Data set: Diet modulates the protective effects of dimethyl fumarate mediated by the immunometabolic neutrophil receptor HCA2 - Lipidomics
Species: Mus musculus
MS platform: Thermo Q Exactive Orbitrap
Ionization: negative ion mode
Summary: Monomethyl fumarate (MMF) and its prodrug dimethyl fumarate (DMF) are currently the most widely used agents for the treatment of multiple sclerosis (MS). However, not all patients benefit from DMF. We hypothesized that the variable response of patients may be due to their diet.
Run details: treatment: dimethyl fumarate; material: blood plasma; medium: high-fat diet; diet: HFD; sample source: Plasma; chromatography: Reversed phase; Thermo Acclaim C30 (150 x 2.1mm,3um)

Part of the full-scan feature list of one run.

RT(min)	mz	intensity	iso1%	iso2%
14.20	870.568	6.3e5	54	-
14.20	938.556	3.7e5	56	-
14.20	1006.543	3.0e5	58	-
14.20	812.585	2.9e5	48	-
14.20	1074.530	2.0e5	62	-
14.20	1142.518	1.7e5	51	-
14.20	869.681	1.4e5	69	26
14.20	1193.795	1.4e5	66	30
14.20	914.616	1.3e5	54	-
14.20	734.501	1.3e5	-	-
14.20	1210.505	9.3e4	60	-
14.20	982.603	9.3e4	51	-
14.20	1278.490	8.0e4	54	-
14.20	1050.590	7.6e4	56	-
14.20	786.606	7.4e4	42	-
14.20	1118.578	6.7e4	49	-
14.20	1147.788	6.6e4	70	-
14.20	1346.479	5.9e4	81	-
14.20	880.572	5.8e4	-	-
14.20	860.539	4.9e4	-	-
14.20	960.446	4.4e4	45	-
14.20	937.675	4.3e4	59	-
14.20	1186.566	4.3e4	55	-
14.20	1414.465	4.1e4	76	-
14.20	948.559	3.6e4	-	-
14.24	908.645	3.0e5	57	-
14.24	960.636	1.2e5	59	-
14.24	1110.552	1.1e5	42	-
14.24	1028.624	8.4e4	58	-
14.24	1178.541	7.8e4	51	-
14.24	1182.610	6.8e4	-	-
14.24	976.633	6.4e4	54	-
14.24	1246.526	5.1e4	63	-
14.24	1164.601	4.9e4	62	-
14.24	824.472	4.9e4	-	-
14.24	1314.513	4.4e4	-	-
14.24	1044.620	3.7e4	71	-
14.24	921.683	3.7e4	-	-
14.24	1254.553	3.6e4	68	-
14.24	1300.572	3.5e4	-	-
14.28	892.648	7.3e5	54	-
14.28	840.661	7.0e5	56	18
14.28	666.512	5.6e5	-	-
14.28	794.656	3.5e5	50	14
14.28	906.589	3.1e5	53	18
14.28	875.691	1.9e5	-	-
14.28	978.647	1.8e5	-	-
14.28	974.576	1.7e5	52	19
14.28	830.634	1.5e5	42	-
14.28	1042.564	1.4e5	55	-
14.28	1046.635	1.1e5	-	-
14.28	1114.623	8.9e4	-	-
14.28	847.660	7.5e4	52	-
14.28	748.533	7.3e4	-	-
14.28	1096.612	6.6e4	65	-
14.28	966.700	6.5e4	-	-
14.28	850.637	5.7e4	62	-
14.28	854.676	5.6e4	-	-
14.28	922.657	5.2e4	-	-
14.28	1250.595	5.1e4	-	-
14.28	1232.586	3.6e4	-	-
14.28	1028.435	3.6e4	-	-
14.28	1495.913	3.6e4	-	-
14.31	826.682	5.5e5	55	14
14.31	940.675	2.0e5	55	17
14.31	1008.664	5.7e4	-	-
14.36	1225.820	1.4e5	67	-
14.36	889.678	1.0e5	-	-
14.36	1002.606	1.0e5	-	-
14.36	864.661	8.7e4	47	-
14.36	1179.816	7.6e4	70	-
14.36	1070.593	7.3e4	59	-
14.36	876.624	3.5e4	-	-
14.40	848.583	5.9e5	51	13
14.40	588.900	4.5e5	10	-
14.40	665.367	3.6e5	-	-
14.40	916.571	3.6e5	46	-
14.40	520.912	3.5e5	-	-
14.40	675.396	3.2e5	51	-
14.40	656.888	3.1e5	-	-
14.40	984.559	2.8e5	48	-
14.40	1052.546	2.2e5	54	-
14.40	602.916	2.1e5	-	-
14.40	724.876	2.1e5	-	-
14.40	1120.533	1.9e5	52	-
14.40	1188.522	1.4e5	-	-
14.40	670.904	1.4e5	-	-
14.40	934.620	1.4e5	54	-
14.40	452.924	1.4e5	-	-
14.40	792.864	1.2e5	-	-
14.40	534.928	1.2e5	-	-
14.40	316.949	1.0e5	-	-
14.40	1256.508	1.0e5	-	-
14.40	738.892	9.3e4	-	-
14.40	311.203	8.9e4	-	-
14.40	578.871	8.9e4	-	-
14.40	1324.494	7.8e4	-	-
14.40	646.860	7.8e4	-	-
14.40	714.847	7.4e4	-	-
14.40	384.937	7.1e4	-	-
14.40	860.851	6.9e4	-	-
14.40	806.879	6.7e4	-	-
14.40	841.617	6.7e4	-	-
14.40	466.940	6.2e4	-	-
14.40	582.883	5.9e4	-	-
14.40	510.883	5.6e4	-	-
14.40	874.867	5.5e4	-	-
14.40	810.650	5.3e4	-	-
14.40	1138.582	5.3e4	67	-
14.40	632.927	5.2e4	-	-
14.40	1206.570	5.0e4	-	-
14.40	782.835	5.0e4	-	-
14.40	650.871	4.9e4	-	-
14.40	928.840	4.7e4	-	-
14.40	892.458	4.5e4	53	-
14.40	344.999	4.4e4	-	-
14.40	564.939	4.0e4	-	-
14.40	429.152	4.0e4	-	-
14.40	592.887	3.8e4	-	-
14.45	792.616	5.0e5	43	13
14.45	742.579	1.4e5	49	-
14.45	754.578	1.3e5	57	-
14.45	702.547	1.3e5	49	-
14.45	680.622	1.0e5	-	-
14.45	378.155	8.9e4	28	-
14.45	1455.550	8.1e4	64	-
14.45	896.640	7.6e4	-	-
14.45	339.201	7.4e4	-	-
14.45	311.170	7.1e4	-	-
14.45	732.595	7.0e4	45	-
14.45	802.490	6.1e4	46	-
14.45	1523.537	5.8e4	53	-
14.45	1377.534	5.0e4	-	-
14.45	928.591	4.4e4	-	-
14.45	497.140	4.2e4	-	-
14.45	616.930	3.6e4	-	-
14.45	1066.563	3.5e4	-	-
14.45	998.575	3.5e4	-	-
14.50	783.640	5.6e5	53	17
14.50	768.639	5.1e5	53	14
14.50	979.639	4.9e5	58	18
14.50	1047.627	3.5e5	60	18
14.50	1052.698	3.0e5	67	25
14.50	836.643	2.8e5	40	-
14.50	1115.614	2.8e5	56	-
14.50	914.659	2.4e5	49	-
14.50	1183.602	2.1e5	56	-
14.50	1251.588	1.9e5	56	21
14.50	1319.575	1.3e5	63	33
14.50	1387.564	1.3e5	46	-
14.50	1188.672	1.2e5	85	28
14.50	1120.685	1.2e5	78	-
14.50	1508.924	1.0e5	73	-
14.50	1324.644	8.1e4	-	-
14.50	753.592	6.2e4	-	-
14.50	860.604	5.6e4	47	-
14.50	1173.574	5.4e4	-	-
14.50	1392.631	5.2e4	65	-
14.50	969.612	4.8e4	-	-
14.50	901.627	4.8e4	-	-
14.50	828.660	3.5e4	-	-
14.55	728.563	7.3e5	44	-
14.55	862.600	2.9e5	48	-
14.55	1470.907	1.8e5	75	42
14.55	796.551	1.5e5	41	-
14.55	1256.657	9.3e4	68	-
14.55	1006.693	9.2e4	55	-
14.55	498.786	8.9e4	-	-
14.55	512.801	8.1e4	-	-
14.55	352.855	7.4e4	-	-
14.55	1074.681	6.8e4	-	-
14.55	930.589	5.9e4	-	-
14.55	1687.877	3.7e4	-	-
14.55	898.655	3.5e4	-	-
14.59	872.582	7.7e5	53	16
14.59	814.600	6.2e5	54	-
14.59	940.570	4.0e5	54	16
14.59	1016.729	2.0e5	62	-
14.59	1280.507	9.9e4	60	-
14.59	864.539	7.3e4	-	-
14.59	950.575	6.9e4	-	-
14.59	932.527	6.6e4	-	-
14.59	1348.493	6.4e4	-	-
14.59	930.540	5.3e4	-	-
14.59	527.449	5.0e4	-	-
14.59	1000.519	4.5e4	-	-
14.59	1068.505	4.0e4	-	-
14.64	894.662	7.4e5	57	15
14.64	818.630	6.8e5	53	15
14.64	1008.558	3.3e5	54	24
14.64	1076.545	2.5e5	59	-
14.64	1144.532	1.8e5	55	-
14.64	882.586	1.4e5	45	-
14.64	1212.520	1.4e5	52	-
14.64	962.650	1.4e5	-	-
14.64	838.637	1.2e5	52	-
14.64	886.618	1.0e5	-	-
14.64	1098.626	8.3e4	-	-
14.64	1030.638	7.6e4	-	-
14.64	954.606	6.6e4	-	-
14.64	1022.593	5.0e4	-	-
14.64	1226.543	3.6e4	-	-
14.73	1265.598	5.9e5	53	-
14.73	914.553	5.2e5	51	-
14.73	936.630	4.2e5	47	-
14.73	1051.609	3.6e5	-	-
14.73	2078.271	2.6e5	160	-
14.73	1143.640	2.4e5	82	-
14.73	1211.631	2.1e5	-	-
14.73	1078.626	1.8e5	-	-
14.73	842.630	1.4e5	-	-
14.73	1004.620	1.3e5	-	-
14.73	1279.616	1.3e5	-	-
14.73	1072.604	9.3e4	-	-
14.79	1942.296	6.8e5	134	-
14.79	2618.986	6.5e5	144	-
14.79	1591.248	6.5e5	88	63
14.79	915.634	5.4e5	68	44
14.79	824.663	5.1e5	51	-
14.79	361.163	5.1e5	24	-
14.79	2010.285	5.0e5	98	79
14.79	983.619	4.7e5	-	-
14.79	1007.665	4.3e5	49	-
14.79	1682.323	3.2e5	48	-
14.79	1075.655	3.1e5	57	-
14.79	798.598	2.9e5	-	-
14.79	942.654	2.7e5	57	-
14.79	704.561	2.4e5	-	-
14.79	1010.639	2.1e5	-	-
14.79	1798.302	1.5e5	-	-
14.79	1752.348	1.4e5	-	-
14.79	969.689	1.3e5	-	-
14.79	1037.678	1.1e5	-	-
14.82	1679.113	7.9e5	-	-
14.82	2483.013	7.5e5	145	-
14.82	2551.001	7.4e5	158	-
14.82	901.703	6.3e5	47	-
14.82	874.666	6.2e5	54	-
14.82	1204.283	5.9e5	138	-
14.82	742.540	4.4e5	-	-
14.82	1644.617	3.9e5	275	-
14.82	2686.968	3.5e5	167	-
14.82	2754.952	3.0e5	168	108
14.82	1306.764	2.9e5	-	-
14.82	1055.623	2.3e5	-	-
14.82	1728.318	2.0e5	93	-
14.82	1156.670	1.9e5	-	-
14.82	802.563	1.9e5	-	-
14.82	1660.329	1.8e5	142	-
14.82	2771.915	1.7e5	-	-
14.82	1865.288	1.7e5	73	-
14.82	1796.299	1.5e5	-	-
14.82	872.640	1.2e5	-	-
14.82	1003.604	1.0e5	-	-
14.82	459.327	9.4e4	-	-
14.87	794.651	7.6e5	-	-
14.87	1679.612	7.1e5	-	-
14.87	1618.878	6.2e5	87	50
14.87	1713.604	5.8e5	-	-
14.87	920.676	5.3e5	56	-
14.87	2363.557	4.9e5	170	-
14.87	1517.900	4.3e5	-	-
14.87	1238.276	4.3e5	156	-
14.87	293.176	3.7e5	26	-
14.87	960.705	3.1e5	-	-
14.87	1272.271	3.1e5	140	-
14.87	798.565	2.7e5	-	-
14.87	1340.760	2.7e5	-	-
14.87	987.634	2.5e5	-	-
14.87	2431.549	1.7e5	183	-
14.87	909.645	1.7e5	-	-
14.87	1374.752	1.6e5	-	-
14.93	864.612	4.9e5	52	-
14.93	1466.909	4.7e5	-	-
14.93	664.589	4.0e5	-	-
14.93	667.516	2.5e5	-	-
14.93	874.597	1.6e5	-	-
14.93	985.625	1.5e5	-	-
14.93	788.619	1.4e5	-	-
14.99	774.602	6.6e5	46	-
14.99	928.627	2.6e5	40	-
14.99	992.713	2.6e5	-	-
14.99	1648.302	2.3e5	-	-
14.99	774.547	2.0e5	-	-
14.99	1120.598	1.6e5	-	-
14.99	1784.279	1.6e5	-	-
14.99	996.615	9.1e4	67	-
15.04	1712.324	8.1e5	93	-
15.04	902.611	7.5e5	53	-
15.04	638.573	6.4e5	-	-
15.04	1780.310	6.1e5	101	56
15.04	1279.826	4.5e5	71	-
15.04	1848.298	4.4e5	-	-
15.04	769.623	4.3e5	-	-
15.04	592.568	3.9e5	56	-
15.04	863.686	3.9e5	47	-
15.04	970.598	3.8e5	50	-
15.04	846.683	3.2e5	-	-
15.04	1052.611	2.4e5	64	-
15.04	1038.586	2.3e5	49	-
15.04	831.727	2.3e5	-	-
15.04	1984.267	2.0e5	-	-
15.04	1690.272	1.8e5	-	-
15.04	2567.970	1.6e5	-	-
15.04	1986.278	1.5e5	-	-
15.04	2052.257	1.5e5	103	82
15.04	831.767	1.3e5	-	-
15.04	2610.941	1.3e5	-	-
15.04	2499.974	1.3e5	-	-
15.04	2703.931	1.2e5	-	-
15.04	1919.280	1.0e5	-	-
15.04	1839.272	8.4e4	-	-
15.09	1754.294	8.2e5	102	58
15.09	821.633	6.0e5	43	37
15.09	1822.282	5.6e5	111	77
15.09	913.668	4.1e5	45	-
15.09	1568.257	4.0e5	53	-
15.09	1890.268	3.9e5	116	70
15.09	889.620	3.7e5	-	-
15.09	876.682	3.5e5	-	-
15.09	1958.257	2.9e5	134	72
15.09	1636.237	2.8e5	-	-
15.09	822.566	2.6e5	-	-
15.09	981.654	2.5e5	65	-
15.09	1025.595	2.5e5	63	53
15.09	1093.581	2.4e5	-	-
15.09	984.625	2.4e5	-	-
15.09	1049.641	2.4e5	60	-
15.09	2026.243	1.9e5	115	61
15.09	2677.921	1.7e5	80	-
15.09	772.587	1.6e5	45	-
15.09	892.650	1.6e5	71	-
15.09	891.618	1.5e5	-	-
15.09	887.660	1.4e5	-	-
15.09	1188.586	1.4e5	-	-
15.09	1894.237	1.2e5	-	-
15.09	961.619	1.2e5	-	-
15.09	1905.284	1.1e5	-	-
15.09	1770.288	9.7e4	-	-
15.09	1972.253	8.4e4	-	-
15.14	1171.598	8.3e5	66	20
15.14	916.568	5.4e5	61	25
15.14	984.556	3.6e5	60	25
15.14	883.692	3.4e5	68	-
15.14	957.608	2.9e5	55	45
15.14	1052.544	2.2e5	53	-
15.14	1185.616	1.8e5	70	-
15.14	1117.628	1.8e5	-	-
15.14	1161.570	1.2e5	-	-
15.14	2094.229	1.1e5	121	81
15.14	734.500	1.0e5	-	-
15.14	1079.644	7.7e4	-	-
15.14	1165.581	6.9e4	-	-
15.14	1147.633	6.7e4	-	-
15.19	1102.852	7.6e5	71	27
15.19	990.650	6.9e5	48	-
15.19	1239.585	5.5e5	61	18
15.19	936.673	4.3e5	54	-
15.19	868.690	3.8e5	50	-
15.19	1307.572	3.6e5	67	22
15.19	1709.322	3.1e5	95	53
15.19	1641.335	3.1e5	136	67
15.19	1375.560	2.5e5	65	30
15.19	1777.308	2.5e5	125	61
15.19	936.612	2.3e5	-	-
15.19	680.576	2.2e5	-	-
15.19	707.596	2.1e5	-	-
15.19	912.634	2.1e5	38	-
15.19	896.679	2.0e5	-	-
15.19	1845.296	1.9e5	143	-
15.19	938.610	1.7e5	-	-
15.19	1913.281	1.6e5	89	-
15.19	1120.530	1.6e5	50	-
15.19	680.619	1.4e5	-	-
15.19	1253.602	1.4e5	63	-
15.19	1229.556	1.4e5	-	-
15.19	784.621	1.3e5	-	-
15.19	1321.590	1.1e5	-	-
15.19	1188.517	1.1e5	-	-
15.19	1163.572	9.6e4	-	-
15.19	803.566	8.5e4	-	-
15.19	1256.573	8.1e4	90	-
15.25	654.606	2.0e5	-	-
15.25	1443.547	1.7e5	73	-
15.25	1193.827	1.6e5	57	-
15.25	1511.536	1.5e5	55	-
15.25	972.570	1.5e5	64	-
15.25	1058.637	1.4e5	-	-
15.25	980.621	1.4e5	-	-
15.25	855.597	1.2e5	-	-
15.25	1004.663	8.6e4	-	-
15.25	1048.608	8.5e4	-	-
15.25	1324.561	8.3e4	-	-
15.25	1297.544	7.9e4	-	-
15.25	1525.550	7.0e4	-	-
15.29	1239.832	2.4e5	74	-
15.29	743.610	1.1e5	-	-
15.29	1457.564	7.2e4	-	-
15.29	1365.530	6.5e4	-	-
15.33	776.562	1.4e5	-	-
